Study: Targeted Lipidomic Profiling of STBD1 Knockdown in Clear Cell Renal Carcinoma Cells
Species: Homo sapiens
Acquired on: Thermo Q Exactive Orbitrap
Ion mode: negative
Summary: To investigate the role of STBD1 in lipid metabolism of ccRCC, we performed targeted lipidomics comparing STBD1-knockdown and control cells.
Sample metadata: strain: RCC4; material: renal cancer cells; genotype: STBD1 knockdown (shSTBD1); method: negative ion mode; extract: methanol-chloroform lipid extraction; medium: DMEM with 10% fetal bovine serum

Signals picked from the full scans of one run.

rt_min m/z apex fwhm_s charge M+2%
13.82 275.880 1.3e4 49 - -
13.84 1010.707 3.3e4 15 1 -
13.84 1078.693 1.8e4 13 1 -
13.84 502.139 1.3e4 30 - -
13.84 386.863 1.3e4 48 - -
13.87 872.721 1.0e5 8 1 -
13.87 862.691 5.4e4 8 - -
13.87 373.224 1.7e4 51 - -
13.87 1120.663 1.4e4 8 - -
13.90 699.627 9.1e4 10 1 12
13.90 796.614 5.9e4 7 1 26
13.90 1006.786 4.2e4 10 1 -
13.90 985.692 2.7e4 11 1 -
13.90 255.822 2.2e4 51 - -
13.90 315.834 2.0e4 51 - -
13.90 562.824 1.7e4 32 - -
13.90 699.498 1.6e4 41 - -
13.90 458.868 1.2e4 18 - -
13.92 986.755 3.2e4 8 - -
13.92 772.660 2.1e4 7 - -
13.92 205.840 2.0e4 32 - -
13.92 265.851 2.0e4 32 - -
13.92 782.690 2.0e4 7 - -
13.92 257.820 1.9e4 51 - -
13.92 532.867 1.4e4 35 - -
13.95 916.702 1.6e5 18 1 23
13.95 835.632 1.5e5 6 - -
13.95 756.571 1.2e5 6 - -
13.95 788.642 5.0e4 13 - -
13.95 471.333 1.7e4 53 - -
13.98 890.686 4.9e4 21 - -
13.98 825.766 4.7e4 82 - -
13.98 1012.768 4.3e4 16 - -
13.98 984.689 3.5e4 23 - -
14.01 656.886 9.9e4 158 - -
14.01 724.873 6.1e4 164 - -
14.01 901.712 5.6e4 8 - -
14.01 249.971 4.2e4 34 - -
14.01 203.941 2.4e4 11 - -
14.01 672.860 2.3e4 34 - -
14.01 487.322 2.2e4 15 - -
14.01 438.874 1.8e4 13 - -
14.03 775.494 1.3e5 6 1 -
14.03 886.609 1.2e5 8 1 -
14.03 773.495 1.1e5 8 1 -
14.03 1100.599 1.0e5 8 1 -
14.03 473.283 9.2e4 11 1 -
14.03 297.244 8.6e4 13 - -
14.03 668.613 8.5e4 8 1 53
14.03 294.179 7.9e4 10 - -
14.03 942.677 6.8e4 13 - -
14.03 236.105 6.1e4 11 - -
14.03 1038.783 6.1e4 10 - -
14.03 1037.781 5.5e4 13 - -
14.03 387.239 5.2e4 8 - -
14.03 745.647 5.1e4 6 - -
14.03 792.862 5.0e4 61 - -
14.03 251.164 4.3e4 8 - -
14.03 860.849 4.1e4 8 - -
14.03 1090.569 4.0e4 8 - -
14.03 1236.575 3.8e4 6 - -
14.03 209.082 3.7e4 11 - -
14.03 400.910 3.7e4 10 - -
14.03 205.988 3.4e4 11 - -
14.03 786.844 3.3e4 100 - -
14.03 488.886 3.3e4 11 - -
14.03 443.866 3.2e4 29 - -
14.03 776.543 3.1e4 10 - -
14.03 246.812 3.0e4 6 - -
14.03 248.759 2.9e4 6 - -
14.03 247.983 2.8e4 13 - -
14.03 272.231 2.7e4 11 - -
14.03 231.871 2.7e4 13 - -
14.03 227.165 2.3e4 23 - -
14.03 333.136 2.3e4 15 - -
14.03 380.863 2.3e4 16 - -
14.03 257.139 2.1e4 15 - -
14.06 1032.612 1.4e5 8 1 29
14.06 733.646 1.4e5 8 1 -
14.06 806.619 9.3e4 8 1 -
14.06 1011.764 7.1e4 13 - -
14.06 954.596 6.2e4 10 - -
14.06 1022.583 5.5e4 10 - -
14.06 498.915 5.4e4 10 - -
14.06 1168.587 5.2e4 8 - -
14.06 724.648 3.4e4 6 - -
14.06 315.254 3.3e4 36 - -
14.06 402.885 2.6e4 23 - -
14.06 322.914 2.6e4 11 - -
14.06 643.850 2.5e4 13 - -
14.06 566.903 2.4e4 71 - -
14.06 341.270 2.3e4 20 - -
14.06 281.212 2.3e4 16 - -
14.09 254.917 3.4e4 11 - -
14.09 255.160 3.3e4 10 - -
14.11 229.921 4.0e4 16 - -
14.17 851.790 3.2e4 18 - -
14.17 834.631 2.4e4 7 - -
14.17 756.572 1.7e4 7 - -
14.20 986.757 1.9e4 6 - -
